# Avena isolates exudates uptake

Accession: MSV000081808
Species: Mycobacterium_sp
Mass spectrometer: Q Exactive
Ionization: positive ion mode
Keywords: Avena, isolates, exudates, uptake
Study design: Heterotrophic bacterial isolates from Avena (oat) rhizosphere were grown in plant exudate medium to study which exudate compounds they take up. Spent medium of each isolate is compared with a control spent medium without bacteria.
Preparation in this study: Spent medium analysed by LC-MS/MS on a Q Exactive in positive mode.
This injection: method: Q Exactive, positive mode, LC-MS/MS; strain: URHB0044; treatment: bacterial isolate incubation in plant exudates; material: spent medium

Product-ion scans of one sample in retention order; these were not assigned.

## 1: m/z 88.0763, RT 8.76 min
M/Z = 70.066 72.045 72.082 88.077
Rel. Int. = 29 4 19 100

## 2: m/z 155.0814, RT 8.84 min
M/Z = 95.061 131.962 137.072 138.075 149.973 155.082
Rel. Int. = 53 7 100 5 10 59

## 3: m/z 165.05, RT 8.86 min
M/Z = 62.983 88.107 101.009 102.092 119.020 120.082 120.103 124.025 137.030 142.036 143.037 148.128 160.046
Rel. Int. = 4 66 4 4 35 4 9 7 11 100 9 65 19

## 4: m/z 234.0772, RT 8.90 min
M/Z = 112.074 144.994 234.078
Rel. Int. = 21 86 100

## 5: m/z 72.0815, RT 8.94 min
M/Z = 55.055 56.051 57.058 72.082
Rel. Int. = 45 3 16 100

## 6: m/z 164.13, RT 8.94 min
M/Z = 88.107 101.010 102.092 119.020 120.102 124.025 137.030 142.036 148.128 160.046 164.129
Rel. Int. = 21 5 4 26 8 7 8 81 22 16 100

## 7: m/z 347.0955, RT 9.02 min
M/Z = 171.064 174.039 306.082 307.085 347.096
Rel. Int. = 6 27 45 2 100

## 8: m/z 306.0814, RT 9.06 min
M/Z = 174.040 219.175 306.082
Rel. Int. = 100 19 67

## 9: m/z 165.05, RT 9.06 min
M/Z = 88.107 101.009 119.020 124.025 137.030 142.036 143.037 148.128 160.046
Rel. Int. = 5 6 31 7 10 100 9 4 18

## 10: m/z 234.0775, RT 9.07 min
M/Z = 112.074 144.994 234.078
Rel. Int. = 23 85 100

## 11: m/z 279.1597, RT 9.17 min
M/Z = 57.071 70.066 71.087 149.024 167.035 238.037 256.003 256.048
Rel. Int. = 8 17 4 100 9 5 9 18

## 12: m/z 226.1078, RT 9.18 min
M/Z = 60.046 90.056 107.050 114.963 226.109
Rel. Int. = 100 20 5 6 31

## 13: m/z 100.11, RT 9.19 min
M/Z = 55.055 56.966 59.062 71.953 83.087 100.113
Rel. Int. = 42 50 71 24 100 29

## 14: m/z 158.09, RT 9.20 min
M/Z = 57.936 70.066 93.957 95.011 98.976 105.885 112.088 116.973 116.986 131.996 134.959 134.997 148.962 152.970 153.008 158.093
Rel. Int. = 2 7 2 4 18 2 22 50 18 3 3 18 7 24 2 100

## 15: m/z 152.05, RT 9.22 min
M/Z = 57.024 58.066 59.074 66.007 67.982 88.979 126.862 134.060 135.055 152.048
Rel. Int. = 2 19 19 2 2 2 2 3 2 100

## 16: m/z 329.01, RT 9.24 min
M/Z = 98.985 104.993 166.073 174.993 176.990 247.005 251.001 252.998
Rel. Int. = 100 5 5 32 19 4 3 11

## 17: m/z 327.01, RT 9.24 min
M/Z = 98.985 105.888 174.993 251.000 310.342
Rel. Int. = 100 3 66 22 3

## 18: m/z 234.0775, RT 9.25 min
M/Z = 112.074 144.994 234.078
Rel. Int. = 25 97 100

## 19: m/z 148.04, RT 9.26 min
M/Z = 60.082 65.040 74.007 84.045 93.035 98.037 102.001 111.045 120.012 121.029 148.043
Rel. Int. = 3 11 61 3 4 4 17 3 77 92 100

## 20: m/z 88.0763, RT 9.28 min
M/Z = 70.066 71.070 72.045 72.082 88.077
Rel. Int. = 29 1 4 17 100

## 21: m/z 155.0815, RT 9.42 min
M/Z = 95.061 109.077 131.962 137.072 138.075 149.972 155.082
Rel. Int. = 50 4 10 100 7 11 59

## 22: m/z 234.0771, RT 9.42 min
M/Z = 112.074 144.994 234.078
Rel. Int. = 23 93 100

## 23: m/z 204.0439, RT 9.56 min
M/Z = 57.071 101.018 149.024 157.050 158.039 204.044
Rel. Int. = 3 100 55 3 7 70

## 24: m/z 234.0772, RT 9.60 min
M/Z = 112.074 144.994 234.078
Rel. Int. = 26 90 100

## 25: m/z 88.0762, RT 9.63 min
M/Z = 68.051 70.066 72.045 72.082 88.077
Rel. Int. = 1 29 4 13 100

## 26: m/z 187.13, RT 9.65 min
M/Z = 83.087 88.023 104.993 146.061 187.127
Rel. Int. = 13 100 10 7 92

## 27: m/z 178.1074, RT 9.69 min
M/Z = 88.022 88.077 114.092 132.103 149.024 178.108
Rel. Int. = 17 6 11 88 4 100

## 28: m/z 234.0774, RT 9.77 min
M/Z = 101.018 112.074 144.994 234.078
Rel. Int. = 4 24 89 100

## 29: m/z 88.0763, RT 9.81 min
M/Z = 70.066 72.046 72.082 88.077
Rel. Int. = 30 4 13 100

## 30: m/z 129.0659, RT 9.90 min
M/Z = 55.055 69.035 72.045 72.082 73.077 83.062 84.045 86.061 112.076 129.067
Rel. Int. = 2 4 2 2 2 4 51 5 2 100

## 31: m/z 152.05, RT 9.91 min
M/Z = 58.066 59.074 61.012 79.022 79.073 89.060 107.087 135.045 152.048
Rel. Int. = 15 20 2 4 1 2 2 4 100

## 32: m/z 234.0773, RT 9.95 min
M/Z = 112.074 144.994 234.078
Rel. Int. = 25 96 100

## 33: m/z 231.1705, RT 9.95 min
M/Z = 100.077 132.102 137.097 214.144 231.171
Rel. Int. = 100 6 4 32 36

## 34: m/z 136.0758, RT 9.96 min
M/Z = 91.055 92.059 118.066 119.050 136.076
Rel. Int. = 84 5 5 70 100

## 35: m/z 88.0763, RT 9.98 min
M/Z = 70.066 72.045 72.082 88.077
Rel. Int. = 30 5 14 100

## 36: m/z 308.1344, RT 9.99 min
M/Z = 85.029 100.077 128.071 146.082 147.085 308.136
Rel. Int. = 6 8 11 100 3 7

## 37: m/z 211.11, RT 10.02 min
M/Z = 90.092 166.085 167.088 211.106
Rel. Int. = 7 88 4 100

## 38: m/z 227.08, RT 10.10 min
M/Z = 60.046 82.065 98.022 114.962
Rel. Int. = 100 8 12 60

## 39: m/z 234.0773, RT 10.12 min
M/Z = 112.074 144.994 234.078
Rel. Int. = 21 90 100

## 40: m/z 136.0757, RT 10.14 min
M/Z = 91.055 92.058 109.066 118.066 119.050 120.053 136.076
Rel. Int. = 92 4 3 5 67 4 100

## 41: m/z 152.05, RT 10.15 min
M/Z = 58.066 59.074 89.060 102.869 134.060 152.048
Rel. Int. = 12 17 2 1 2 100

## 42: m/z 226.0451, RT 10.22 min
M/Z = 60.045 90.056 97.030 100.076 100.113 114.962 226.046
Rel. Int. = 52 2 2 2 2 3 100

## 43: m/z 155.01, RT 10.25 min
M/Z = 57.035 98.985 155.011
Rel. Int. = 11 100 20

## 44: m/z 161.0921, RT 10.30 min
M/Z = 84.045 114.056 115.087 116.071 130.051 144.066 145.070 161.093
Rel. Int. = 52 20 42 8 32 100 5 22

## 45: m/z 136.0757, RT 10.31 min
M/Z = 91.055 92.058 118.066 119.050 120.053 136.076
Rel. Int. = 90 5 5 67 4 100

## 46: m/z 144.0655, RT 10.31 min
M/Z = 55.055 58.030 61.041 69.034 70.066 82.066 84.046 84.082 85.029 86.061 97.029 98.061 99.056 116.071 121.967 126.056 126.092 144.066
Rel. Int. = 1 8 1 4 4 1 2 13 10 1 2 17 4 17 1 4 1 100

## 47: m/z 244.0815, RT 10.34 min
M/Z = 70.066 84.045 97.029 130.050 162.055 180.066 226.072 244.081
Rel. Int. = 4 16 33 100 3 22 67 16

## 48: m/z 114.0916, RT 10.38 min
M/Z = 55.019 56.051 68.051 69.035 69.071 70.066 71.050 72.045 79.055 84.045 85.029 85.077 86.061 95.061 96.082 97.029 97.066 114.092
Rel. Int. = 1 3 11 9 5 4 1 1 6 15 4 1 8 4 4 8 1 100

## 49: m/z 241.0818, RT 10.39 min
M/Z = 84.045 85.066 103.076 129.066 130.051 195.078 223.071 241.082
Rel. Int. = 100 22 5 9 40 7 11 36

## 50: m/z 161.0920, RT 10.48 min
M/Z = 56.051 84.045 101.072 102.056 114.056 115.087 116.071 130.051 144.066 145.069 161.093
Rel. Int. = 16 40 5 4 4 40 4 24 100 4 25

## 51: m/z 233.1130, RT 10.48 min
M/Z = 74.061 84.045 86.061 104.071 130.051 144.994 170.082 215.103 216.087 233.115
Rel. Int. = 7 13 29 100 15 8 6 9 6 11

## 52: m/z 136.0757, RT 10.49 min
M/Z = 81.034 89.061 91.055 92.059 108.045 109.066 118.066 119.050 120.053 136.076
Rel. Int. = 4 3 87 5 3 4 4 67 3 100

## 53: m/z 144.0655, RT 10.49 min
M/Z = 56.051 58.030 69.035 70.066 72.045 74.024 84.045 84.082 85.029 97.030 98.061 100.076 116.071 120.979 121.967 126.055 127.040 144.066
Rel. Int. = 1 8 4 1 1 2 1 3 12 1 17 7 20 1 2 4 6 100

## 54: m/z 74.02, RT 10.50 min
M/Z = 56.051
Rel. Int. = 100

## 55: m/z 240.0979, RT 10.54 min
M/Z = 60.046 84.046 95.061 166.098 194.093 195.098 196.109 212.104 222.089 240.099
Rel. Int. = 5 2 11 10 65 4 12 20 9 100

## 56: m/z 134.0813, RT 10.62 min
M/Z = 56.051 58.066 70.066 74.061 88.077 116.072 134.082
Rel. Int. = 5 6 4 100 36 5 25

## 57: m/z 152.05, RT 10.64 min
M/Z = 58.066 59.074 89.061 134.061 152.048
Rel. Int. = 14 18 2 2 100

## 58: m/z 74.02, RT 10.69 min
M/Z = 56.051 61.091
Rel. Int. = 100 12

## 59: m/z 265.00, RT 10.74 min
M/Z = 75.103 97.029 115.040 123.066 149.999 196.967 223.978 241.989 256.004
Rel. Int. = 4 9 4 5 5 4 47 100 42

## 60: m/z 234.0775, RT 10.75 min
M/Z = 104.072 112.074 144.994 216.087 234.078
Rel. Int. = 3 23 94 4 100
